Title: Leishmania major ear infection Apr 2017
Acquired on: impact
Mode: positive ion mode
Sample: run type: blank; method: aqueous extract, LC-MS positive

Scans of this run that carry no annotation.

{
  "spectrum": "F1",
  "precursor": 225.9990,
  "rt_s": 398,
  "msms": [[116.9478,124],[116.9771,256],[117.9861,192],[154.9678,170],[155.9859,140],[174.9891,999],[184.9737,720],[196.9231,196],[201.9511,166],[203.9418,147]]
}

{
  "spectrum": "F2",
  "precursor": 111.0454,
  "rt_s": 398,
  "msms": [[87.0115,682],[88.0316,114],[90.9547,107],[96.0156,999],[97.0168,495],[98.0157,125],[102.9604,83],[105.0209,170],[106.0204,356],[108.9672,107]]
}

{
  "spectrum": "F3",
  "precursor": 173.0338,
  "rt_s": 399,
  "msms": [[97.0133,222],[99.0089,312],[102.9751,105],[122.0245,999],[125.0082,75],[127.0058,141],[148.9801,113],[149.9882,75],[150.0187,308],[165.0112,90]]
}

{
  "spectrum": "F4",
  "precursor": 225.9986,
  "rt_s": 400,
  "msms": [[84.9680,251],[116.9795,223],[117.9838,131],[118.9497,205],[138.9989,114],[154.9716,140],[156.9797,146],[174.9891,999],[178.9803,311],[184.9740,497]]
}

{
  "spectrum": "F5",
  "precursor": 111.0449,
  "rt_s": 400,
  "msms": [[87.0112,518],[90.9557,210],[96.0159,999],[97.0167,772],[97.0319,258],[98.0131,127],[99.9535,108],[105.0209,228],[106.0214,713],[108.9659,123]]
}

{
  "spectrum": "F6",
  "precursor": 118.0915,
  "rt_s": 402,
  "msms": [[76.9418,188],[79.0029,117],[96.0160,130],[97.0149,489],[103.9468,117],[104.0018,142],[105.0045,134],[106.0198,138],[115.0138,276],[118.0912,999]]
}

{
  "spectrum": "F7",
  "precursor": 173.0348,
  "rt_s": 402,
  "msms": [[84.9674,288],[97.0136,798],[99.0095,999],[104.0144,215],[108.9943,137],[122.0247,791],[127.0089,141],[132.0075,231],[145.0126,211],[150.0184,610]]
}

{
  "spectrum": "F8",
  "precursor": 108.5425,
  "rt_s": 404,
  "msms": [[86.0118,156],[87.0106,484],[88.9587,97],[90.9544,340],[95.0170,477],[96.0165,999],[97.0358,109],[104.0228,85],[105.0212,125],[106.9696,113]]
}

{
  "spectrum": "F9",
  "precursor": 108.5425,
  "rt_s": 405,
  "msms": [[85.0091,55],[86.0144,122],[87.0108,352],[93.0156,50],[95.0172,342],[96.0159,999],[99.9566,53],[104.0010,49],[105.0219,207],[106.0248,62]]
}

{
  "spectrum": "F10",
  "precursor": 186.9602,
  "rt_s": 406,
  "msms": [[74.9636,272],[90.9574,229],[108.9643,264],[115.9871,380],[118.9484,999],[118.9692,290],[131.9777,264],[136.9552,437],[154.9680,372],[175.9897,225]]
}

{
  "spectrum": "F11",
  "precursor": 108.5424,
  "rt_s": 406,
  "msms": [[86.9941,72],[87.0122,553],[95.0161,213],[96.0155,999],[97.0189,92],[100.9535,65],[102.0230,96],[105.0216,620],[106.0237,67],[106.9705,72]]
}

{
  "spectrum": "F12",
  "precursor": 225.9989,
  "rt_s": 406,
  "msms": [[90.9546,246],[108.9632,218],[116.9798,220],[123.9523,187],[146.9650,187],[156.9828,243],[174.9871,999],[184.9735,843],[202.9838,254],[203.9382,312]]
}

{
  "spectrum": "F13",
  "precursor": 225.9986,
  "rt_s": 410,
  "msms": [[90.9535,173],[108.9639,224],[131.9778,253],[153.9583,437],[156.9821,290],[158.9928,320],[174.9890,999],[181.9532,455],[184.9487,173],[184.9732,547]]
}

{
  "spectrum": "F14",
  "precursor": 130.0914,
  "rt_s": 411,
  "msms": [[75.0332,87],[79.0048,274],[84.0882,171],[86.1050,239],[89.0007,130],[97.0136,999],[104.0005,81],[113.0071,81],[125.0026,128],[125.9712,100]]
}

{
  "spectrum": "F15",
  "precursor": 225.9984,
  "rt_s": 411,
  "msms": [[108.9631,201],[113.9729,179],[116.9783,317],[118.9456,224],[136.9585,214],[158.9954,282],[174.9890,999],[181.9538,261],[184.9729,518],[192.9984,183]]
}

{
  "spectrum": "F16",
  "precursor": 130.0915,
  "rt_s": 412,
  "msms": [[79.0054,328],[83.0750,71],[84.0875,242],[97.0150,999],[99.0172,71],[105.0054,73],[114.0035,108],[118.9676,83],[120.0243,83],[125.0076,209]]
}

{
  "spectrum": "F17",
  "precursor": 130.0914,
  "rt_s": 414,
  "msms": [[79.0050,333],[84.0884,146],[86.1046,160],[92.0403,67],[97.0139,999],[99.0084,81],[104.0047,236],[104.9982,61],[120.0001,85],[125.0082,63]]
}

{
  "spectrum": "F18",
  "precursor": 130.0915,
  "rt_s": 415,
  "msms": [[79.0051,267],[84.0855,49],[84.9717,57],[86.1025,82],[97.0136,999],[104.0028,195],[113.0077,46],[116.0360,60],[125.0069,72],[130.0883,64]]
}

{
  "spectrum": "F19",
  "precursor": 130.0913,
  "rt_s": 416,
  "msms": [[79.0041,382],[95.0325,122],[96.0198,213],[97.0138,999],[104.0014,294],[106.0174,106],[115.0233,122],[118.9742,150],[120.0300,153],[125.0052,210]]
}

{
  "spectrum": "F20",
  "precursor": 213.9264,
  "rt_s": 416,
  "msms": [[84.9669,999],[102.9775,489],[124.9788,125],[135.0845,158],[138.9961,320],[186.9423,173],[187.9070,184],[194.9558,316],[203.9407,213],[204.9459,500]]
}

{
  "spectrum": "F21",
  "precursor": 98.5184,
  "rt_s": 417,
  "msms": [[84.0122,49],[87.0113,750],[87.1158,56],[88.0125,45],[90.9531,227],[92.8693,68],[93.9977,70],[96.0163,999],[96.0998,66],[97.0167,62]]
}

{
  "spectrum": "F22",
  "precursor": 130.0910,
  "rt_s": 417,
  "msms": [[79.0046,208],[86.1024,75],[88.9610,71],[89.9453,101],[90.9538,227],[94.0165,68],[97.0144,999],[99.9363,68],[105.9412,62],[120.9870,64]]
}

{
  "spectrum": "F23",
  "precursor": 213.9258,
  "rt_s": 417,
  "msms": [[79.0282,94],[84.9664,999],[102.9782,165],[104.0032,100],[120.9839,228],[183.9049,110],[183.9251,75],[201.9276,145],[203.9409,177],[204.9471,208]]
}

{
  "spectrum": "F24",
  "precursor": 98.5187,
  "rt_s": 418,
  "msms": [[77.9438,68],[78.0074,73],[82.0745,83],[85.0056,73],[86.0261,60],[87.0112,511],[90.9523,223],[96.0160,999],[96.1046,68],[97.0144,80]]
}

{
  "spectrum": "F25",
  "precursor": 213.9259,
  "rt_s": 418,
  "msms": [[84.9676,999],[102.9779,157],[169.9359,155],[178.9598,106],[188.9280,223],[200.9398,122],[202.9345,94],[203.9399,162],[204.9480,134],[213.9236,101]]
}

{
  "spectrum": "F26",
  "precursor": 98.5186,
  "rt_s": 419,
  "msms": [[74.9449,96],[81.9400,34],[83.0035,96],[87.0123,258],[90.9529,313],[93.0145,96],[95.9954,102],[96.0158,999],[97.0173,363]]
}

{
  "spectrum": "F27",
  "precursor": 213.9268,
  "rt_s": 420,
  "msms": [[84.9667,999],[102.9767,158],[120.9817,218],[138.9941,171],[142.9880,92],[174.9871,90],[186.9317,99],[201.9252,136],[203.9424,225],[204.9465,127]]
}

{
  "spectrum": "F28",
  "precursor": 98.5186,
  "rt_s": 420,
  "msms": [[74.9617,44],[84.0107,121],[86.0057,97],[87.0099,430],[88.0287,177],[89.9467,59],[90.9517,179],[93.9977,59],[95.0214,64],[96.0163,999]]
}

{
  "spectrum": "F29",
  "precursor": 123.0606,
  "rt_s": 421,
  "msms": [[77.0243,319],[79.0262,422],[80.0565,999],[90.9535,379],[96.0515,474],[97.0336,766],[102.9764,301],[105.0783,301],[117.9681,431],[123.0587,672]]
}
